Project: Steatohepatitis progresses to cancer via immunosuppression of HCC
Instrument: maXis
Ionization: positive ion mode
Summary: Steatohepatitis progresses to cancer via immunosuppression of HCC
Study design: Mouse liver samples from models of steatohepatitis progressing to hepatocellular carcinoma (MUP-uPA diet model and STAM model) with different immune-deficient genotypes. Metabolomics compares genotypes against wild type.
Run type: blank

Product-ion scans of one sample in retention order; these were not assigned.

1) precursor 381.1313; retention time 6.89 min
BEGIN PEAKS
381.1293:100
379.2884:8
338.2220:8
324.9394:7
329.1962:7
352.1939:7
258.0138:6
311.1873:6
236.8929:6
319.1835:5
157.0058:5
161.0149:5
172.9506:5
338.9885:5
END PEAKS

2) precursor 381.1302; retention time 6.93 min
BEGIN PEAKS
381.1287:100
336.9837:12
326.9558:10
379.2971:10
101.0978:9
275.1500:8
186.0763:8
367.2350:8
313.2062:8
238.9814:7
361.2409:7
313.3520:7
332.2223:7
335.1714:7
END PEAKS

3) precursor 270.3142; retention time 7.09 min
BEGIN PEAKS
270.3174:100
177.0090:21
247.0258:12
166.9762:8
156.1756:8
203.0216:7
249.0341:7
260.7245:7
135.0001:7
158.1813:6
167.9801:6
240.9526:5
145.0990:5
231.0563:5
END PEAKS

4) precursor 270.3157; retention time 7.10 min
BEGIN PEAKS
270.3164:100
248.1456:17
158.1912:15
156.9724:14
190.0356:13
82.9405:11
202.8985:11
242.0838:11
147.1164:10
178.0074:10
159.1958:9
208.0507:8
159.1141:8
233.0432:8
END PEAKS

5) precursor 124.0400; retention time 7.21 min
BEGIN PEAKS
124.0399:100
96.0499:3
END PEAKS

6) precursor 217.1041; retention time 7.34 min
BEGIN PEAKS
217.1029:100
179.0689:16
202.1434:13
212.9945:13
167.0216:12
193.0200:12
174.9960:12
177.0174:11
187.1128:11
172.1335:11
178.9633:11
126.0147:10
149.0078:10
81.0701:10
END PEAKS

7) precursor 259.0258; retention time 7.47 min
BEGIN PEAKS
223.0493:100
203.0031:28
257.2484:25
173.1539:18
130.9958:16
184.9893:15
140.9941:12
179.0832:12
224.0442:10
105.0036:10
194.0018:9
236.0202:8
167.0171:7
259.0223:5
END PEAKS

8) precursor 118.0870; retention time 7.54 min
BEGIN PEAKS
118.0860:100
113.9628:5
END PEAKS

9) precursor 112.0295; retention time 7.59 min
BEGIN PEAKS
112.0288:100
106.0170:23
97.0296:19
109.0392:17
98.0198:14
93.0231:11
88.0251:10
100.0154:10
100.9408:9
110.0289:9
END PEAKS

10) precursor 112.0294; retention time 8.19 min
BEGIN PEAKS
93.0219:100
112.0308:74
106.0302:47
88.0279:38
100.0164:32
109.0196:31
97.0301:29
107.0290:29
90.0173:28
98.0210:25
97.0087:25
109.9956:19
END PEAKS

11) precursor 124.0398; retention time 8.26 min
BEGIN PEAKS
124.0400:100
90.0188:5
END PEAKS

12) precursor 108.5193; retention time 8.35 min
BEGIN PEAKS
105.0304:100
96.0011:86
98.0165:86
95.0135:70
END PEAKS

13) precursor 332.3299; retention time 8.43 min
BEGIN PEAKS
332.3258:100
266.9110:13
85.1026:12
98.9876:11
237.1562:10
155.0178:10
236.9549:9
285.2547:9
159.0064:8
186.9817:8
139.9888:7
246.9777:7
293.9144:7
219.2065:5
END PEAKS

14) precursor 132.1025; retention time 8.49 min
BEGIN PEAKS
132.1038:100
86.0981:83
112.0287:11
87.1018:5
93.0245:5
113.9653:4
END PEAKS

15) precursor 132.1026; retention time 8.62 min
BEGIN PEAKS
86.0989:100
132.1034:97
115.9651:6
112.0272:5
109.0281:5
112.0165:4
END PEAKS

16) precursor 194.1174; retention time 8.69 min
BEGIN PEAKS
194.1199:100
135.0433:19
135.0548:17
166.0198:13
131.0015:10
END PEAKS

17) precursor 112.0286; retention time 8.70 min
BEGIN PEAKS
97.0109:100
112.0293:76
93.0235:60
106.0160:31
98.0194:24
103.0223:21
109.1012:20
100.0145:19
109.0200:18
90.0185:17
88.0251:15
75.0122:14
107.0129:14
END PEAKS

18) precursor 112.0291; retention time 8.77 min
BEGIN PEAKS
112.0309:100
93.0202:80
97.0115:74
88.0044:45
84.0189:34
99.0226:34
97.0295:31
106.9251:30
107.0303:19
END PEAKS

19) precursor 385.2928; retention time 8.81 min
BEGIN PEAKS
385.2922:100
208.9886:9
331.2452:8
347.1825:8
258.9371:8
363.1120:8
198.0770:7
295.8744:7
233.9115:7
245.2446:6
372.1385:6
312.1921:6
348.9086:6
236.2205:5
END PEAKS

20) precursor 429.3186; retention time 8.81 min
BEGIN PEAKS
429.3201:100
389.0068:8
207.0285:7
237.2118:7
327.2747:7
213.9768:6
299.1636:6
188.9913:6
203.1307:6
347.9728:6
362.2613:6
379.2435:5
286.0699:5
339.2912:5
END PEAKS

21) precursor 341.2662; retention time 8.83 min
BEGIN PEAKS
341.2675:100
311.2073:11
240.2746:6
233.9133:6
328.2966:6
265.1116:5
331.2113:5
214.9656:5
255.2814:4
274.9577:4
278.2142:3
279.2074:3
END PEAKS

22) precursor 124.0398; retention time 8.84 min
BEGIN PEAKS
124.0400:100
100.0289:5
END PEAKS

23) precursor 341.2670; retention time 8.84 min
BEGIN PEAKS
341.2652:100
322.1082:17
259.2077:12
294.9630:8
322.0190:8
339.2912:7
317.1103:7
278.9856:7
303.1939:6
280.8248:6
176.9718:5
228.0616:5
254.9172:5
133.9706:5
END PEAKS

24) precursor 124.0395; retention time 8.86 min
BEGIN PEAKS
124.0398:100
84.0431:5
END PEAKS

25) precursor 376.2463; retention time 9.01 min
BEGIN PEAKS
376.2439:100
332.2397:11
374.2758:10
316.2278:9
355.2133:9
264.1191:9
195.1264:7
358.8991:7
343.2104:6
178.9059:6
352.9902:6
363.3079:6
373.8906:6
277.1429:5
END PEAKS

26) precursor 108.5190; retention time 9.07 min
BEGIN PEAKS
98.5127:100
87.0047:22
104.5332:19
106.5187:9
100.0903:5
END PEAKS

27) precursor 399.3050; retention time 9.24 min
BEGIN PEAKS
399.3088:100
339.2188:14
337.1999:12
310.9207:11
136.9300:10
357.2324:10
283.1132:9
195.0180:9
370.1625:8
397.1781:8
135.0011:8
270.9679:7
379.2856:7
381.2536:7
END PEAKS

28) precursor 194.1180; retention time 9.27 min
BEGIN PEAKS
194.1197:100
135.0464:31
158.0201:16
115.9998:9
156.0925:9
136.0497:9
177.0096:8
182.0828:8
187.9820:6
174.9739:5
158.0828:4
END PEAKS

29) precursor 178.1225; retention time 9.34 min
BEGIN PEAKS
178.1251:100
91.0565:14
149.0112:12
98.0223:10
93.0733:6
119.0488:6
131.0016:5
135.9261:5
118.0503:5
136.9973:5
END PEAKS

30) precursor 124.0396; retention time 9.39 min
BEGIN PEAKS
124.0411:100
106.0738:6
99.9495:6
80.0504:4
END PEAKS

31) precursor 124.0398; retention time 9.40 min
BEGIN PEAKS
124.0408:100
121.0331:8
113.9404:6
END PEAKS

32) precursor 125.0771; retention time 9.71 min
BEGIN PEAKS
83.0658:100
98.0187:57
84.9523:54
107.0637:53
84.0573:35
117.9593:35
END PEAKS

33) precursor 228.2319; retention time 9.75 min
BEGIN PEAKS
228.2350:100
84.0829:13
131.1098:11
176.9644:10
193.9058:10
85.1000:9
202.1351:8
186.9442:7
83.0871:6
128.9541:6
196.0255:6
90.9804:6
158.9576:6
171.0917:6
END PEAKS

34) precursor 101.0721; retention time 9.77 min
BEGIN PEAKS
101.0726:100
98.0071:11
END PEAKS

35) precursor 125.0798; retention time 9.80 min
BEGIN PEAKS
115.0211:100
116.9758:94
84.9588:84
102.9591:62
END PEAKS

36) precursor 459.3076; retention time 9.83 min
BEGIN PEAKS
459.3088:100
457.3531:29
355.2152:10
371.1855:7
83.0248:7
207.0033:7
394.7227:7
239.9345:6
337.2104:6
291.9604:6
274.9647:6
441.1988:6
357.2379:5
457.3043:5
END PEAKS

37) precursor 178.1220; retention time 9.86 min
BEGIN PEAKS
178.1259:100
149.0135:16
167.0268:13
119.0509:9
119.0869:9
161.0739:8
135.9265:7
153.9432:5
138.0960:4
140.9984:4
END PEAKS

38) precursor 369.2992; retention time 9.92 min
BEGIN PEAKS
369.2983:100
265.2758:9
245.8947:9
135.1177:8
318.2594:8
167.1471:7
270.0805:6
366.9902:6
280.0314:6
256.9584:6
264.2656:6
268.2590:6
212.1057:5
303.0271:5
END PEAKS

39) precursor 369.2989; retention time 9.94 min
BEGIN PEAKS
369.2983:100
299.8445:12
265.2657:10
168.0301:8
211.0092:8
321.9053:8
322.2497:8
218.0834:7
339.2176:7
282.2729:6
240.0881:6
227.1032:5
251.1961:5
185.9677:5
END PEAKS

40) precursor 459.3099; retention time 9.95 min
BEGIN PEAKS
459.3088:100
457.3493:19
457.3109:10
394.0507:6
88.0434:6
125.0363:5
104.0406:5
313.1991:5
411.2329:5
333.1448:4
381.1504:4
184.0977:4
319.2047:4
305.2132:4
END PEAKS

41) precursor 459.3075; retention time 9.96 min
BEGIN PEAKS
459.3072:100
457.3554:18
457.2954:6
457.2071:5
427.3081:5
294.9779:5
393.2425:5
339.2156:5
264.9312:4
299.2251:4
168.0216:4
331.2109:4
188.0341:3
239.2250:3
END PEAKS

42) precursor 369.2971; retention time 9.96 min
BEGIN PEAKS
369.2952:100
125.0231:10
124.0837:9
322.1618:9
95.0873:8
367.1459:8
293.0093:8
367.1863:7
180.9589:7
339.2036:6
264.2693:6
227.1699:6
266.9878:5
296.9274:5
END PEAKS

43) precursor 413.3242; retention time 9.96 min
BEGIN PEAKS
413.3234:100
80.9519:19
411.2468:14
358.7515:12
288.9163:11
355.2058:10
338.2096:9
208.2453:9
380.2740:9
248.1450:9
318.9545:8
363.2218:8
265.2697:8
360.7865:8
END PEAKS

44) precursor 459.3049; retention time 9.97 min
BEGIN PEAKS
459.3088:100
457.3531:37
200.1271:8
309.0971:8
457.2981:8
339.2181:7
337.2027:6
164.9935:6
194.9123:6
402.1550:6
338.9737:6
360.9324:6
313.2098:5
109.0343:5
END PEAKS

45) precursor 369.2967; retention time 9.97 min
BEGIN PEAKS
369.2940:100
138.0302:19
228.9092:16
145.0190:16
188.0404:13
175.1549:13
184.1352:13
334.3061:12
340.2235:12
124.0844:12
121.0977:10
207.2088:10
367.1917:10
367.3582:10
END PEAKS

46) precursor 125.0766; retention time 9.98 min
BEGIN PEAKS
116.9783:100
115.9659:95
END PEAKS

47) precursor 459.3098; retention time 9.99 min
BEGIN PEAKS
459.3063:100
457.3531:23
457.3242:20
97.1016:9
412.2749:8
423.2512:8
305.0488:8
181.9816:8
315.2770:7
80.9484:6
397.1703:6
339.2187:5
119.0030:5
231.0479:5
END PEAKS

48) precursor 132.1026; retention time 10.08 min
BEGIN PEAKS
132.1034:100
86.0988:92
90.0577:4
112.0289:4
110.0167:4
END PEAKS

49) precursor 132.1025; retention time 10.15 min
BEGIN PEAKS
132.1035:100
86.0984:80
111.0223:8
97.0121:6
119.0447:5
110.0142:4
87.1020:3
86.0752:3
89.0029:3
121.9658:3
END PEAKS

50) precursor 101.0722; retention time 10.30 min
BEGIN PEAKS
101.0712:100
98.0109:20
97.0116:8
94.0011:6
END PEAKS

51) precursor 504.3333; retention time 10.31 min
BEGIN PEAKS
504.3288:100
388.2336:15
501.2738:13
180.9861:13
444.3097:13
501.3279:12
502.3248:12
237.1203:12
411.1949:11
251.1252:11
218.1151:10
346.9255:10
183.0403:10
98.9195:9
END PEAKS

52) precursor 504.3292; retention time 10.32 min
BEGIN PEAKS
504.3249:100
85.0846:16
208.1376:13
165.0188:12
444.3064:11
147.1213:11
377.2681:11
502.1350:10
154.1279:10
175.0602:9
325.6871:8
216.0175:8
482.2134:8
501.3141:8
END PEAKS

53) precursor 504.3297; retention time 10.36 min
BEGIN PEAKS
504.3312:100
392.2043:10
444.3161:8
502.3281:8
502.2822:7
475.6646:7
184.8908:6
252.1182:6
284.2996:6
262.2603:5
332.1921:5
420.9641:5
445.3054:5
162.1246:5
END PEAKS

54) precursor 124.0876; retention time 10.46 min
BEGIN PEAKS
124.0870:100
115.9638:5
END PEAKS

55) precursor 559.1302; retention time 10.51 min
BEGIN PEAKS
559.1332:100
225.0386:11
225.0676:9
373.1052:9
355.0653:8
179.1790:8
167.0569:8
158.9686:7
299.0631:7
418.2583:7
285.0129:6
207.0357:6
337.2114:6
148.0688:6
END PEAKS

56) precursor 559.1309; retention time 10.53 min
BEGIN PEAKS
559.1292:100
223.0624:15
373.1066:12
357.0665:10
358.0668:10
225.0613:8
301.0519:7
541.7111:7
224.0602:7
315.1955:6
374.0989:6
544.5098:6
375.0805:6
299.0658:6
END PEAKS

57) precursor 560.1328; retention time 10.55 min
BEGIN PEAKS
560.1282:100
557.9918:13
216.0762:12
237.2211:12
300.0592:12
422.2906:12
539.3415:12
266.0541:11
373.1130:11
359.0587:11
419.7992:10
495.0037:10
157.9619:10
357.0688:10
END PEAKS

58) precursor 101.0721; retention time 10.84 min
BEGIN PEAKS
101.0736:100
89.0036:23
END PEAKS

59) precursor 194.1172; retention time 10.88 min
BEGIN PEAKS
135.0460:100
138.9039:51
135.0648:47
134.8384:39
152.0650:39
148.0794:37
131.9534:35
END PEAKS

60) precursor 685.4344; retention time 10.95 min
BEGIN PEAKS
685.4365:100
626.4439:8
313.2676:8
420.2183:7
266.8093:6
282.2907:6
200.9900:6
521.5034:6
629.4199:6
215.1443:5
517.6023:5
204.0951:5
126.0704:5
504.0582:5
END PEAKS

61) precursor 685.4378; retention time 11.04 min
BEGIN PEAKS
685.4398:100
424.2425:7
185.0461:6
264.2794:6
320.8499:6
681.6425:6
437.0845:6
683.5547:6
250.2166:6
486.2394:5
518.1857:5
366.1306:5
600.9543:5
269.0694:4
END PEAKS

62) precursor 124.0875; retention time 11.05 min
BEGIN PEAKS
124.0884:100
80.0523:3
83.0610:3
115.9640:3
END PEAKS

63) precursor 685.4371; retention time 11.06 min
BEGIN PEAKS
685.4388:100
683.8479:7
126.0590:7
239.1071:7
645.5464:7
683.9136:6
665.4648:5
683.4119:5
264.2675:5
353.1670:4
382.1913:4
647.4404:4
413.1898:4
121.0290:4
END PEAKS

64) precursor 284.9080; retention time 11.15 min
BEGIN PEAKS
279.9050:100
263.8895:92
228.8934:90
252.7640:71
252.1722:63
82.9487:56
238.8761:54
281.8841:54
191.9543:51
261.8926:49
265.1358:47
160.9730:46
152.0643:44
125.0963:42
END PEAKS

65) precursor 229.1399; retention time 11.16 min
BEGIN PEAKS
229.1392:100
145.9526:11
186.9469:9
186.9789:9
163.9625:7
190.0969:6
132.0949:5
158.9273:5
147.9535:5
204.9743:5
174.9958:4
155.9793:4
119.9750:4
158.9791:4
END PEAKS

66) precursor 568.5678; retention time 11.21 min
BEGIN PEAKS
568.5750:100
300.2854:30
282.2784:25
301.2964:9
183.1437:8
314.9051:8
524.9556:8
526.9193:8
437.8018:8
395.7499:7
80.0627:7
483.3858:7
530.4746:7
565.4452:6
END PEAKS

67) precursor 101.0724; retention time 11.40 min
BEGIN PEAKS
101.0715:100
98.0108:12
END PEAKS

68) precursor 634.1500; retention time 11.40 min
BEGIN PEAKS
634.1509:100
632.4150:25
300.0614:13
373.1051:13
301.0646:13
374.1043:11
223.0628:9
375.0913:9
286.0049:8
224.0644:8
632.5010:7
299.0514:6
362.0386:6
372.1066:5
END PEAKS

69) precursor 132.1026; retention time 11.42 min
BEGIN PEAKS
86.0983:100
132.1035:97
97.0180:7
88.0108:4
108.0143:4
END PEAKS

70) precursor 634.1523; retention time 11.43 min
BEGIN PEAKS
634.1510:100
223.0660:16
632.4150:14
374.0972:12
448.1176:11
300.0579:10
287.0047:7
266.1377:7
301.0604:6
542.4713:6
344.4057:5
204.0744:5
269.9831:5
299.0803:5
END PEAKS

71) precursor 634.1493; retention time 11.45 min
BEGIN PEAKS
634.1470:100
223.0625:23
358.0710:22
632.4105:19
373.1010:18
226.0499:17
285.0112:14
471.1723:12
85.1051:12
431.0952:12
632.5284:12
288.0034:12
374.0970:11
224.0663:11
END PEAKS

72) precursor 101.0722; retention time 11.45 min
BEGIN PEAKS
101.0721:100
98.0215:7
END PEAKS

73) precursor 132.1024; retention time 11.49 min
BEGIN PEAKS
86.0983:100
132.1036:81
111.0205:10
120.0158:3
106.0154:3
END PEAKS

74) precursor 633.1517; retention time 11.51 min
BEGIN PEAKS
633.1492:100
373.0977:27
447.1207:23
372.1042:15
357.0611:13
299.0870:13
284.1425:13
361.0297:13
464.3029:13
269.0003:12
203.1221:12
300.0616:12
301.0480:12
371.0954:11
END PEAKS

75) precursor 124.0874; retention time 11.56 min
BEGIN PEAKS
124.0885:100
124.0390:27
123.0913:7
123.0569:2
END PEAKS

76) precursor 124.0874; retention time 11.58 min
BEGIN PEAKS
124.0878:100
107.0607:2
END PEAKS

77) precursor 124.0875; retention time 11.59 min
BEGIN PEAKS
124.0880:100
115.9627:3
END PEAKS

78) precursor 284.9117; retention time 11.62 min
BEGIN PEAKS
261.8941:100
279.9072:76
186.1239:58
238.8752:53
268.2891:53
243.8809:39
112.1256:37
259.8942:35
266.2743:31
233.8895:30
253.9283:28
197.0672:25
280.9113:24
244.8797:23
END PEAKS

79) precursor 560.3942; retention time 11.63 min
BEGIN PEAKS
560.3916:100
558.3782:17
448.2742:12
500.3674:11
388.2412:9
557.4327:6
501.3796:6
254.1398:6
303.1557:6
558.4208:5
133.0650:5
190.1192:5
496.7855:5
287.0125:5
END PEAKS

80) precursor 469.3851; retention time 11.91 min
BEGIN PEAKS
469.3847:100
466.5331:15
286.3293:6
345.2424:5
190.0202:4
229.0383:4
284.8157:4
265.1365:4
299.2622:4
113.0423:4
162.1451:4
414.2943:3
157.0636:3
183.9539:3
END PEAKS

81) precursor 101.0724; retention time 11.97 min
BEGIN PEAKS
101.0723:100
88.0060:4
END PEAKS

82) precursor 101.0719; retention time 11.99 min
BEGIN PEAKS
101.0724:100
89.0032:4
98.0092:3
END PEAKS

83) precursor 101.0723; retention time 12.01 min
BEGIN PEAKS
101.0726:100
100.0741:9
100.1151:6
100.9358:6
99.8730:2
END PEAKS

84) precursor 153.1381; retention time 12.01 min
BEGIN PEAKS
153.1404:100
133.9279:22
END PEAKS

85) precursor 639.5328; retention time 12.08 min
BEGIN PEAKS
639.5347:100
637.5233:8
636.4199:5
636.4625:4
233.2104:4
282.2847:4
618.5775:4
624.5630:4
636.5153:4
545.4456:4
375.2442:3
335.1900:3
165.0911:3
343.7722:3
END PEAKS

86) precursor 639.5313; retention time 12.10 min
BEGIN PEAKS
639.5308:100
636.4785:10
306.2386:9
356.2148:9
555.3466:9
442.8496:8
335.2480:8
519.4720:8
636.5204:8
465.3248:8
163.1485:7
182.0763:7
264.2648:7
180.1804:7
END PEAKS

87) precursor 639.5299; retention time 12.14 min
BEGIN PEAKS
639.5329:100
637.5198:10
184.8873:10
636.4852:9
636.5242:8
636.9291:7
341.1787:7
251.0942:7
80.0485:6
214.1917:6
427.3889:6
163.1271:6
374.2355:6
620.6219:6
END PEAKS

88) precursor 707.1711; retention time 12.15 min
BEGIN PEAKS
707.1661:100
184.0724:17
224.0659:12
373.0923:10
357.0628:9
355.0718:9
372.0941:9
223.0621:8
445.1229:8
446.1141:8
327.0757:7
226.0434:7
359.0343:7
495.2637:7
END PEAKS

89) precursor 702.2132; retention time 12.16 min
BEGIN PEAKS
371.1014:100
355.0673:78
445.1179:55
285.0085:50
297.0820:49
372.1021:41
225.0423:41
299.0612:38
359.0264:34
223.0661:25
281.0480:23
429.0855:23
167.0546:22
266.9971:21
END PEAKS

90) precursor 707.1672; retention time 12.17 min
BEGIN PEAKS
707.1698:100
184.0757:14
371.0980:11
357.0643:10
356.0719:10
300.0619:9
372.1036:8
301.0554:7
373.0982:7
361.0294:7
360.0207:6
447.1277:5
359.0202:5
551.3310:5
END PEAKS

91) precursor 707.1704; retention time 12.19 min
BEGIN PEAKS
707.1644:100
355.0714:15
431.0832:10
551.3228:10
359.0255:9
225.0417:8
446.1190:8
184.0721:8
227.0460:8
286.0027:8
704.2165:7
224.0627:7
447.1078:7
356.0737:7
END PEAKS
